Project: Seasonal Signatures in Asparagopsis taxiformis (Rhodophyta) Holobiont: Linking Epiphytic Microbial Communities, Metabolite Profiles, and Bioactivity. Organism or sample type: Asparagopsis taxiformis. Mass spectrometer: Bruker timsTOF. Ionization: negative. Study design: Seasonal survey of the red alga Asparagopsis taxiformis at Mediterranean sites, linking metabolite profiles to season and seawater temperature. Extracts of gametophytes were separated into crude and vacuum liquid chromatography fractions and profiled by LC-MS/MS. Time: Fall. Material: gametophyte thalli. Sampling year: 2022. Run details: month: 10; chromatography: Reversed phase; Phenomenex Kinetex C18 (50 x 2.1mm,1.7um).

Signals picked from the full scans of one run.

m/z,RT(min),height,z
497.340,9.16,3.1e3,-
621.014,9.16,3.0e3,-
536.295,9.16,2.4e3,-
810.906,9.16,2.3e3,-
888.837,9.16,2.1e3,-
904.849,9.16,2.1e3,-
882.804,9.16,2.0e3,-
846.829,9.16,1.9e3,-
824.942,9.16,1.8e3,-
812.910,9.16,1.7e3,-
573.230,9.20,6.9e3,-
604.462,9.20,6.3e3,-
559.214,9.20,4.7e3,-
332.297,9.20,2.8e3,-
774.873,9.20,2.2e3,-
468.233,9.20,2.1e3,-
678.277,9.20,2.1e3,-
770.877,9.20,2.0e3,-
563.399,9.20,1.8e3,-
858.865,9.20,1.5e3,-
772.875,9.23,3.5e3,-
690.951,9.23,2.0e3,-
692.949,9.23,1.9e3,-
738.954,9.23,1.7e3,-
618.302,9.23,1.2e3,-
671.268,9.26,8.1e3,-
734.902,9.26,2.5e3,-
696.616,9.26,2.1e3,-
683.337,9.26,1.6e3,-
796.918,9.26,1.3e3,-
890.819,9.29,7.8e3,1
186.926,9.29,6.3e3,-
446.330,9.29,6.0e3,-
400.325,9.29,4.9e3,-
736.899,9.29,4.7e3,1
926.794,9.29,3.2e3,-
410.266,9.29,2.9e3,-
590.448,9.29,2.2e3,-
928.793,9.29,2.1e3,-
910.800,9.32,8.0e3,-
828.892,9.32,7.5e3,1
529.078,9.32,7.0e3,-
415.307,9.32,6.9e3,-
864.811,9.32,6.7e3,-
822.858,9.32,6.6e3,-
786.882,9.32,5.5e3,-
842.907,9.32,5.2e3,-
531.075,9.32,4.3e3,-
912.796,9.32,4.2e3,-
862.813,9.32,4.0e3,-
844.905,9.32,3.4e3,-
866.808,9.32,3.0e3,-
730.956,9.32,3.0e3,-
658.988,9.32,2.2e3,-
936.823,9.32,2.1e3,-
845.885,9.32,1.9e3,-
606.442,9.35,4.9e3,-
656.990,9.35,3.9e3,-
307.264,9.35,3.3e3,-
489.190,9.39,2.5e3,-
127.002,9.39,2.2e3,-
238.912,9.39,1.6e3,-
654.301,9.39,1.4e3,-
325.010,9.39,1.3e3,-
172.884,9.39,1.1e3,-
494.349,9.42,5.1e3,-
577.415,9.42,4.3e3,1
332.729,9.42,4.3e3,-
334.727,9.42,3.6e3,-
599.544,9.42,3.4e3,1
487.192,9.42,2.4e3,-
299.028,9.42,2.0e3,-
242.830,9.42,1.2e3,-
443.140,9.42,1.0e3,-
198.840,9.45,3.7e3,-
577.181,9.45,3.2e3,-
221.155,9.45,1.7e3,-
196.843,9.48,5.2e3,-
553.136,9.48,4.8e3,-
555.133,9.48,3.0e3,-
563.165,9.48,2.6e3,-
495.320,9.48,2.2e3,-
447.237,9.48,2.2e3,-
623.030,9.48,2.0e3,-
305.249,9.51,4.5e3,-
326.270,9.51,1.4e3,-
572.436,9.54,8.0e3,-
652.288,9.54,4.8e3,-
612.272,9.54,2.5e3,-
638.272,9.54,1.9e3,-
448.243,9.54,1.8e3,-
649.299,9.57,8.3e3,-
260.842,9.57,3.5e3,-
715.458,9.57,2.6e3,-
720.295,9.61,6.1e3,1
258.844,9.61,5.6e3,-
328.286,9.61,4.8e3,-
470.969,9.61,4.1e3,-
256.846,9.61,2.8e3,-
734.310,9.61,2.5e3,-
780.953,9.64,2.8e3,-
653.428,9.64,2.4e3,-
738.913,9.64,1.6e3,-
573.420,9.67,3.6e3,-
411.258,9.67,1.8e3,-
600.467,9.70,5.4e3,-
625.559,9.70,3.3e3,-
478.354,9.70,2.3e3,-
591.463,9.70,1.7e3,-
563.249,9.70,1.6e3,-
807.529,9.73,2.0e3,-
294.179,9.73,1.3e3,-
369.301,9.76,8.5e3,-
605.445,9.76,5.5e3,1
822.876,9.76,5.0e3,-
830.907,9.76,2.3e3,-
495.369,9.76,2.0e3,-
683.283,9.76,1.5e3,-
820.877,9.79,4.9e3,-
493.389,9.79,2.6e3,-
421.281,9.79,1.9e3,-
634.277,9.79,1.9e3,-
435.297,9.79,1.8e3,-
912.813,9.79,1.4e3,-
639.232,9.83,3.5e3,-
687.428,9.83,1.6e3,-
687.982,9.83,1.2e3,2
488.257,9.86,8.0e3,1
612.272,9.86,7.0e3,-
560.278,9.86,4.9e3,1
620.297,9.86,4.3e3,-
456.270,9.86,4.0e3,-
468.251,9.86,3.9e3,-
525.371,9.86,3.9e3,-
448.244,9.86,3.6e3,-
600.291,9.86,2.8e3,-
580.284,9.86,2.5e3,-
528.269,9.86,2.2e3,-
703.299,9.86,1.9e3,-
274.821,9.86,1.1e3,-
540.272,9.89,3.0e3,-
325.010,9.89,2.3e3,-
511.260,9.89,1.5e3,-
924.574,9.92,8.0e3,-
757.656,9.92,6.6e3,1
297.280,9.92,5.6e3,-
451.452,9.92,2.1e3,-
633.286,9.92,1.2e3,-
476.339,9.95,1.9e3,-
611.417,9.98,4.5e3,-
481.303,9.98,3.5e3,-
383.353,9.98,2.2e3,-
172.883,9.98,1.2e3,-
477.359,10.01,5.2e3,-
832.324,10.01,4.2e3,1
516.370,10.01,2.0e3,-
649.300,10.01,1.5e3,-
716.301,10.01,1.3e3,-
619.426,10.05,8.2e3,-
397.332,10.05,6.4e3,1
656.493,10.05,4.7e3,1
630.477,10.05,4.5e3,-
663.314,10.05,3.2e3,-
801.385,10.05,1.4e3,-
523.397,10.08,5.9e3,-
239.060,10.08,1.9e3,-
180.842,10.08,1.7e3,-
441.263,10.11,4.8e3,1
596.968,10.11,4.1e3,-
594.970,10.11,3.7e3,-
626.272,10.11,2.6e3,-
555.267,10.11,2.6e3,-
507.405,10.14,6.7e3,-
351.203,10.14,3.9e3,-
326.271,10.14,2.9e3,-
345.283,10.14,1.3e3,-
367.359,10.17,5.1e3,1
805.336,10.17,3.3e3,-
963.626,10.17,1.6e3,-
489.381,10.17,1.3e3,-
328.286,10.20,7.9e3,-
508.365,10.20,7.4e3,-
734.310,10.20,5.0e3,-
633.442,10.20,3.7e3,-
688.999,10.20,2.8e3,-
953.595,10.20,1.2e3,-
643.462,10.23,7.5e3,1
456.272,10.23,3.1e3,-
977.642,10.23,2.4e3,-
709.489,10.23,2.0e3,-
663.488,10.27,7.0e3,1
377.295,10.27,6.6e3,1
603.467,10.27,5.8e3,1
841.416,10.27,3.3e3,-
406.288,10.27,2.9e3,-
818.308,10.27,2.3e3,-
523.339,10.27,1.5e3,-
827.553,10.30,2.2e3,-
466.310,10.30,1.4e3,-
407.353,10.33,4.4e3,-
